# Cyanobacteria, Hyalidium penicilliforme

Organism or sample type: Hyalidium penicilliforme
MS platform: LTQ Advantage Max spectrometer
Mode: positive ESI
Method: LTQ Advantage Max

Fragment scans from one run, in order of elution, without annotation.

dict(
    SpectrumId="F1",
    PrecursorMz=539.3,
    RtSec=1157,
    MZ=[176.9,212.7,257.0,264.9,282.9,300.3,301.0,308.9,371.1,451.1,495.0,506.7,507.7,521.2],
    h=[29,19,50,23,16,14,86,15,100,39,45,15,17,22]
)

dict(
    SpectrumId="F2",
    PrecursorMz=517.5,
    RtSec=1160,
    MZ=[198.9,341.0,349.3,444.2,458.2,459.4,472.3,473.4,481.3,489.4,498.5,499.2,500.4,517.3],
    h=[20,32,17,10,19,15,9,13,11,15,20,42,9,100]
)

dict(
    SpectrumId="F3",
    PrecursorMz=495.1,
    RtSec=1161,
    MZ=[177.0,212.8,220.9,256.8,300.8,327.0,407.2,451.2,456.8,457.6,467.0,468.2,477.3,478.5],
    h=[43,23,33,38,90,100,20,10,18,15,10,12,33,14]
)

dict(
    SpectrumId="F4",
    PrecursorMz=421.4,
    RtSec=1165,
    MZ=[125.8,296.3,318.2,319.0,361.2,363.2,377.0,403.3,421.2],
    h=[14,7,100,2,2,63,11,8,3]
)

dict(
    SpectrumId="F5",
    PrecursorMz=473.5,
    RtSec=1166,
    MZ=[221.1,277.0,303.2,305.4,389.9,437.4,441.3,445.3,446.4,455.1,456.1,458.2,459.3,473.2],
    h=[100,10,12,13,10,16,11,18,12,82,29,11,10,50]
)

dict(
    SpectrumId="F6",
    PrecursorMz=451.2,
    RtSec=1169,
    MZ=[132.9,176.8,212.8,220.7,257.0,264.8,283.0,300.8,309.4,363.0,407.0,415.3,433.2,451.1],
    h=[20,34,9,10,53,9,100,49,8,14,23,6,15,10]
)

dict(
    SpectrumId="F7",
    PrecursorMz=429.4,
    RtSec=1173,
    MZ=[218.1,261.2,329.0,339.3,340.9,369.2,386.3,400.7,401.6,411.2,412.6,414.4,415.4,429.2],
    h=[13,32,13,17,17,35,21,15,18,46,19,36,15,100]
)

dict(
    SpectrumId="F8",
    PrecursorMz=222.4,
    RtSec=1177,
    MZ=[83.7,84.9,117.9,126.0,140.0,152.9,163.5,172.5,175.0,179.6,181.0,188.2,190.2,194.0],
    h=[100,27,21,25,37,31,56,88,25,23,86,26,26,29]
)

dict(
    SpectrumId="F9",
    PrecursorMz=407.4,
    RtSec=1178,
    MZ=[132.9,151.0,168.8,177.0,195.0,212.7,221.0,239.1,256.8,300.8,319.1,363.1,389.2,407.2],
    h=[42,6,4,14,4,12,5,100,24,45,4,16,2,5]
)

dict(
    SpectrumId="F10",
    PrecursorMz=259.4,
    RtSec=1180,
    MZ=[118.9,134.9,144.9,159.0,171.1,175.0,177.1,185.0,189.1,201.1,202.9,215.1,217.1,241.1],
    h=[12,9,13,28,28,100,14,29,11,24,13,11,10,85]
)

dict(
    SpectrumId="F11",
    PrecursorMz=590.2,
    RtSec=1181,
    MZ=[518.2,530.3,531.2,545.1,546.1,557.2,558.2,571.3,572.2],
    h=[6,100,3,3,3,5,4,10,28]
)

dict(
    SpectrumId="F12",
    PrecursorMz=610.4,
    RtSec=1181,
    MZ=[516.4,531.4,532.3,533.4,550.2,560.1,564.2,578.2,592.1,593.2],
    h=[3,2,17,2,2,9,3,7,100,13]
)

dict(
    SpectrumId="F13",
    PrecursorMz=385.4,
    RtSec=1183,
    MZ=[128.7,268.5,291.2,312.4,324.3,332.1,339.1,358.2,363.1,365.4,367.2,367.9,371.2,385.2],
    h=[7,8,7,10,8,6,11,10,12,7,21,6,9,100]
)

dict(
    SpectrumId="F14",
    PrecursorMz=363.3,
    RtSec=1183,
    MZ=[132.9,150.8,158.7,168.8,176.9,194.9,226.8,256.3,257.0,300.8,319.1,363.3],
    h=[32,4,10,4,16,100,6,3,19,11,5,12]
)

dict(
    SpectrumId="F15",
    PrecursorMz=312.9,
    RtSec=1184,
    MZ=[91.0,94.9,149.0,204.7,211.0,231.0,238.3,245.3,263.1,268.3,281.0,282.4,295.0,304.0],
    h=[11,11,20,100,11,12,14,16,45,38,41,10,18,13]
)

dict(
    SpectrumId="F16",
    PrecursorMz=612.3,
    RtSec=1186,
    MZ=[480.1,530.3,532.1,533.4,534.4,540.1,551.4,552.1,562.3,580.3,592.2,593.4,594.1,595.2],
    h=[9,13,4,5,15,40,4,62,7,9,8,12,100,4]
)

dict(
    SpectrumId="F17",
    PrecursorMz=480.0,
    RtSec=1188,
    MZ=[255.3,265.3,283.0,315.2,342.9,366.2,375.0,416.1,448.0],
    h=[2,2,46,6,100,3,30,13,6]
)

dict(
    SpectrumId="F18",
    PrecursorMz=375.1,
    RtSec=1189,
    MZ=[144.9,159.1,191.0,199.2,255.1,258.8,283.1,312.3,315.2,342.9,359.3,360.2,361.1,375.3],
    h=[6,8,8,6,12,6,6,5,12,6,6,11,17,100]
)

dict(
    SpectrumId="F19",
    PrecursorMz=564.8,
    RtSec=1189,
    MZ=[476.4,477.4,478.3,503.4,504.3,520.4,521.3,531.3,533.2,536.3,546.2,547.4,549.1,550.2],
    h=[81,28,30,64,47,54,35,30,24,64,65,44,100,63]
)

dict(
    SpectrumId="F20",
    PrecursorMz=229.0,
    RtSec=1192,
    MZ=[94.9,105.2,107.4,108.0,133.1,145.0,150.8,159.1,172.0,172.8,187.0,188.1,201.1,211.1],
    h=[19,16,23,100,14,20,50,18,16,26,33,12,21,47]
)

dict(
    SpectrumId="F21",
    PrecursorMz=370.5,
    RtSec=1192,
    MZ=[105.9,297.1,309.2,352.3,370.4],
    h=[20,3,100,42,12]
)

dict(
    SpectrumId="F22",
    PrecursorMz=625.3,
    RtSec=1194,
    MZ=[503.3,521.2,537.6,538.3,539.3,547.2,565.2,566.2,581.2,582.2,593.0,597.1,607.2,608.2],
    h=[3,22,22,98,4,4,59,13,59,3,3,5,100,5]
)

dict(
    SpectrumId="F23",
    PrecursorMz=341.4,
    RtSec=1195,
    MZ=[248.2,248.9,266.0,267.0,284.0,295.0,299.3,303.1,308.8,313.3,314.4,323.4,325.1,341.1],
    h=[22,15,57,15,13,17,31,13,89,21,22,35,18,100]
)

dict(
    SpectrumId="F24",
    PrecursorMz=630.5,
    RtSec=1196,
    MZ=[439.2,456.2,457.3,501.2,502.3,511.5,519.2,520.2,551.2,568.2,586.3,587.4,612.2],
    h=[8,2,8,100,9,10,67,7,6,19,21,4,2]
)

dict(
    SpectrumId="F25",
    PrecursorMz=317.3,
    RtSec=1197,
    MZ=[94.7,96.9,109.0,110.0,196.1,197.1,198.2,233.5,234.2,235.1,236.2,279.2,299.3,317.3],
    h=[4,3,5,5,31,100,3,3,17,46,4,12,4,9]
)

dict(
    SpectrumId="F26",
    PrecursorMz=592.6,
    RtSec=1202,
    MZ=[352.2,500.6,517.4,532.3,533.4,535.3,547.2,549.4,561.2,564.1,564.8,565.4,574.1,575.0],
    h=[17,8,9,11,20,20,13,19,11,16,8,27,100,13]
)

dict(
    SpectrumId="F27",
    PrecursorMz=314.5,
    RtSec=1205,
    MZ=[94.9,99.9,108.8,111.9,123.0,196.1,197.1,232.1,233.1,278.2],
    h=[5,6,6,2,4,100,15,61,8,8]
)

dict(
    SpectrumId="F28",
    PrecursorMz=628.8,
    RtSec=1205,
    MZ=[524.3,538.5,539.4,541.1,546.3,568.3,569.2,582.4,584.0,585.2,596.3,601.2,610.1,611.0],
    h=[14,10,18,70,12,35,13,9,29,14,10,9,100,26]
)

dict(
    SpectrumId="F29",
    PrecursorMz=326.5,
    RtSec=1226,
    MZ=[137.0,149.0,151.1,158.1,186.0,214.0,242.1,247.2,265.1,308.3,309.3],
    h=[2,2,4,2,4,2,3,17,9,70,100]
)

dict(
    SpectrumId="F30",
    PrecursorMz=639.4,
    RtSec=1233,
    MZ=[547.3,548.2,551.5,552.3,553.3,579.2,580.3,589.2,607.2,608.2,611.2,621.2,622.2],
    h=[4,2,28,100,13,29,8,3,30,4,3,9,3]
)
